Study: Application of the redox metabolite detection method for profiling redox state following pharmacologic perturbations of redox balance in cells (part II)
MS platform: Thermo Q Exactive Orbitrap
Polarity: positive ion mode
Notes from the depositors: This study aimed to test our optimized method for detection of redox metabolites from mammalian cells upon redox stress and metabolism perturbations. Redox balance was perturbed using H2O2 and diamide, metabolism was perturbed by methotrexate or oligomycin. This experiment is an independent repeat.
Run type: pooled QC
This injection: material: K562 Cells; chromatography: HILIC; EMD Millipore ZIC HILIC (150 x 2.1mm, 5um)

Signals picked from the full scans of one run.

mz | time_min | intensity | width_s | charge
155.106 | 9.48 | 5.0e4 | 13 | -
383.217 | 9.48 | 4.4e4 | 15 | -
436.341 | 9.48 | 4.4e4 | 11 | -
142.123 | 9.48 | 3.9e4 | 11 | -
141.138 | 9.48 | 3.2e4 | 9 | -
198.112 | 9.48 | 3.1e4 | 11 | -
170.117 | 9.48 | 3.1e4 | 9 | -
377.049 | 9.52 | 1.7e5 | 15 | -
193.094 | 9.52 | 1.2e5 | 15 | -
164.067 | 9.52 | 9.4e4 | 13 | -
262.017 | 9.52 | 9.3e4 | 11 | -
151.096 | 9.52 | 9.1e4 | 50 | -
431.383 | 9.52 | 8.2e4 | 24 | -
242.984 | 9.52 | 7.7e4 | 9 | -
146.171 | 9.52 | 7.4e4 | 9 | -
170.129 | 9.52 | 7.4e4 | 30 | -
280.027 | 9.52 | 7.0e4 | 9 | -
125.038 | 9.52 | 6.8e4 | 11 | -
152.128 | 9.52 | 6.3e4 | 15 | -
432.090 | 9.52 | 6.2e4 | 11 | -
141.051 | 9.52 | 5.9e4 | 15 | -
210.997 | 9.52 | 5.5e4 | 9 | -
399.031 | 9.52 | 5.5e4 | 11 | -
238.180 | 9.52 | 5.1e4 | 17 | -
124.041 | 9.52 | 5.1e4 | 24 | -
116.107 | 9.52 | 4.1e4 | 11 | -
139.018 | 9.52 | 3.6e4 | 11 | -
207.159 | 9.52 | 3.6e4 | 9 | -
186.149 | 9.52 | 2.9e4 | 11 | -
172.133 | 9.56 | 6.1e4 | 19 | -
178.058 | 9.56 | 5.6e4 | 13 | -
169.133 | 9.56 | 4.9e4 | 17 | -
358.233 | 9.56 | 4.7e4 | 11 | -
447.346 | 9.56 | 4.1e4 | 13 | -
663.451 | 9.56 | 4.1e4 | 15 | -
310.310 | 9.56 | 4.0e4 | 9 | -
582.272 | 9.59 | 1.5e5 | 43 | -
382.074 | 9.59 | 1.1e5 | 9 | -
111.092 | 9.59 | 3.2e4 | 9 | -
127.075 | 9.63 | 3.9e4 | 9 | -
156.042 | 9.67 | 1.9e5 | 13 | -
123.092 | 9.67 | 1.0e5 | 9 | -
353.051 | 9.67 | 8.3e4 | 9 | -
516.151 | 9.67 | 8.2e4 | 13 | -
149.057 | 9.67 | 7.7e4 | 11 | -
317.082 | 9.70 | 1.9e5 | 11 | -
329.230 | 9.70 | 1.7e5 | 13 | -
294.579 | 9.70 | 1.6e5 | 11 | -
516.125 | 9.70 | 1.5e5 | 9 | -
500.148 | 9.70 | 1.3e5 | 9 | -
405.094 | 9.70 | 1.2e5 | 11 | -
104.107 | 9.74 | 1.8e5 | 13 | -
403.084 | 9.74 | 1.6e5 | 11 | -
242.063 | 9.74 | 1.4e5 | 13 | -
382.099 | 9.74 | 1.4e5 | 11 | -
297.580 | 9.74 | 1.3e5 | 9 | -
183.733 | 9.74 | 1.3e5 | 11 | -
290.566 | 9.74 | 1.2e5 | 9 | -
184.416 | 9.74 | 1.1e5 | 11 | -
522.130 | 9.74 | 9.8e4 | 9 | -
154.074 | 9.74 | 8.9e4 | 11 | -
131.162 | 9.74 | 8.6e4 | 120 | -
224.053 | 9.74 | 7.8e4 | 15 | -
538.162 | 9.74 | 6.2e4 | 57 | -
184.046 | 9.77 | 1.9e5 | 13 | -
198.037 | 9.77 | 1.7e5 | 13 | -
211.056 | 9.77 | 1.6e5 | 17 | -
263.049 | 9.77 | 1.5e5 | 13 | -
339.064 | 9.77 | 1.4e5 | 13 | -
397.071 | 9.77 | 1.3e5 | 17 | -
208.169 | 9.77 | 1.2e5 | 570 | -
227.033 | 9.77 | 9.2e4 | 13 | -
381.150 | 9.77 | 9.1e4 | 11 | -
120.055 | 9.77 | 7.5e4 | 11 | -
282.221 | 9.77 | 7.2e4 | 184 | -
106.086 | 9.77 | 5.1e4 | 28 | -
264.046 | 9.81 | 1.3e5 | 26 | -
125.037 | 9.81 | 1.1e5 | 9 | -
235.080 | 9.81 | 8.0e4 | 28 | -
357.252 | 9.81 | 7.6e4 | 11 | -
213.094 | 9.81 | 7.0e4 | 44 | -
150.026 | 9.81 | 6.7e4 | 184 | -
90.091 | 9.81 | 6.3e4 | 120 | -
84.011 | 9.81 | 5.2e4 | 11 | -
344.227 | 9.81 | 4.8e4 | 9 | -
116.107 | 9.81 | 4.8e4 | 11 | -
445.164 | 9.85 | 1.3e5 | 13 | -
391.283 | 9.85 | 9.7e4 | 230 | -
138.102 | 9.85 | 9.5e4 | 208 | -
178.122 | 9.85 | 8.1e4 | 70 | -
212.084 | 9.85 | 7.0e4 | 11 | -
251.185 | 9.85 | 5.7e4 | 341 | -
221.003 | 9.85 | 5.7e4 | 15 | -
155.042 | 9.85 | 5.6e4 | 9 | -
171.100 | 9.85 | 5.2e4 | 15 | -
438.378 | 9.85 | 5.0e4 | 13 | -
180.102 | 9.85 | 5.0e4 | 11 | -
664.114 | 9.85 | 4.9e4 | 11 | -
600.283 | 9.85 | 4.9e4 | 15 | -
421.321 | 9.85 | 3.1e4 | 11 | -
215.223 | 9.88 | 1.7e5 | 96 | -
361.074 | 9.88 | 1.5e5 | 11 | -
313.175 | 9.88 | 9.4e4 | 516 | -
732.098 | 9.88 | 9.3e4 | 11 | -
339.079 | 9.88 | 9.2e4 | 13 | -
428.275 | 9.88 | 8.7e4 | 63 | -
361.061 | 9.88 | 7.9e4 | 13 | -
358.233 | 9.88 | 6.1e4 | 53 | -
576.409 | 9.88 | 5.8e4 | 39 | -
277.179 | 9.88 | 4.8e4 | 26 | -
560.469 | 9.88 | 4.6e4 | 9 | -
434.334 | 9.88 | 4.1e4 | 24 | -
74.060 | 9.88 | 3.6e4 | 79 | -
113.060 | 9.88 | 3.6e4 | 9 | -
225.196 | 9.88 | 3.5e4 | 9 | -
549.035 | 9.92 | 1.5e5 | 15 | -
88.039 | 9.92 | 1.4e5 | 17 | -
306.075 | 9.92 | 1.3e5 | 13 | -
116.034 | 9.92 | 1.1e5 | 11 | -
197.040 | 9.92 | 8.3e4 | 11 | -
274.068 | 9.92 | 6.6e4 | 9 | -
365.105 | 9.92 | 6.1e4 | 33 | -
210.196 | 9.92 | 5.9e4 | 59 | -
355.057 | 9.92 | 4.9e4 | 9 | -
236.072 | 9.92 | 4.5e4 | 24 | -
620.435 | 9.92 | 4.4e4 | 9 | -
328.057 | 9.92 | 4.2e4 | 9 | -
192.050 | 9.92 | 4.0e4 | 13 | -
149.060 | 9.92 | 3.7e4 | 11 | -
256.175 | 9.92 | 3.5e4 | 17 | -
364.136 | 9.92 | 3.2e4 | 11 | -
195.003 | 9.95 | 1.2e5 | 11 | -
219.022 | 9.95 | 1.1e5 | 9 | -
378.068 | 9.95 | 8.6e4 | 13 | -
199.990 | 9.95 | 8.2e4 | 9 | -
464.373 | 9.95 | 8.1e4 | 168 | -
216.984 | 9.95 | 7.6e4 | 9 | -
217.988 | 9.95 | 7.4e4 | 9 | -
145.170 | 9.95 | 5.3e4 | 87 | -
192.138 | 9.95 | 5.1e4 | 109 | -
193.094 | 9.95 | 4.9e4 | 20 | -
372.101 | 9.95 | 4.5e4 | 11 | -
384.402 | 9.95 | 4.3e4 | 13 | -
663.452 | 9.95 | 3.8e4 | 15 | -
142.123 | 9.95 | 3.8e4 | 13 | -
111.117 | 9.95 | 3.5e4 | 11 | -
708.510 | 9.95 | 3.3e4 | 9 | -
200.184 | 9.95 | 3.2e4 | 11 | -
431.383 | 9.99 | 8.5e4 | 127 | -
286.027 | 9.99 | 5.0e4 | 20 | -
177.054 | 9.99 | 4.8e4 | 17 | -
184.181 | 9.99 | 4.6e4 | 140 | -
120.972 | 9.99 | 4.1e4 | 11 | -
83.014 | 9.99 | 3.8e4 | 20 | -
168.147 | 9.99 | 3.6e4 | 9 | -
283.174 | 9.99 | 2.8e4 | 11 | -
177.148 | 9.99 | 2.6e4 | 9 | -
244.190 | 10.03 | 1.2e5 | 363 | -
450.018 | 10.03 | 7.2e4 | 26 | -
448.047 | 10.03 | 6.8e4 | 15 | -
664.459 | 10.03 | 5.6e4 | 28 | -
159.149 | 10.03 | 4.3e4 | 31 | -
193.143 | 10.03 | 4.2e4 | 42 | -
101.060 | 10.03 | 3.9e4 | 20 | -
139.112 | 10.03 | 3.7e4 | 17 | -
141.138 | 10.03 | 3.1e4 | 13 | -
174.992 | 10.03 | 3.0e4 | 11 | -
146.159 | 10.06 | 9.1e4 | 20 | -
177.113 | 10.06 | 5.1e4 | 265 | -
154.086 | 10.06 | 4.8e4 | 57 | -
361.052 | 10.06 | 4.5e4 | 11 | -
213.159 | 10.06 | 3.7e4 | 31 | -
215.094 | 10.06 | 3.5e4 | 17 | -
174.123 | 10.06 | 3.4e4 | 13 | -
207.174 | 10.06 | 3.3e4 | 20 | -
128.070 | 10.06 | 3.1e4 | 11 | -
91.054 | 10.06 | 2.7e4 | 13 | -
136.048 | 10.10 | 1.7e5 | 13 | -
395.108 | 10.10 | 1.6e5 | 11 | -
276.118 | 10.10 | 1.4e5 | 11 | -
417.090 | 10.10 | 1.1e5 | 13 | -
467.043 | 10.10 | 1.1e5 | 11 | -
291.016 | 10.10 | 1.1e5 | 13 | -
212.032 | 10.10 | 8.6e4 | 11 | -
89.107 | 10.10 | 8.4e4 | 74 | -
212.084 | 10.10 | 7.7e4 | 20 | -
316.065 | 10.10 | 7.6e4 | 11 | -
271.971 | 10.10 | 6.1e4 | 11 | -
249.998 | 10.10 | 5.9e4 | 9 | -
273.005 | 10.10 | 5.6e4 | 9 | -
279.010 | 10.10 | 5.4e4 | 11 | -
259.978 | 10.10 | 5.4e4 | 15 | -
132.102 | 10.10 | 4.5e4 | 306 | -
317.968 | 10.10 | 4.5e4 | 15 | -
112.050 | 10.10 | 3.8e4 | 22 | -
111.092 | 10.10 | 3.4e4 | 13 | -
157.122 | 10.10 | 3.3e4 | 13 | -
255.994 | 10.10 | 2.8e4 | 9 | -
213.040 | 10.14 | 1.4e5 | 11 | -
290.020 | 10.14 | 1.4e5 | 13 | -
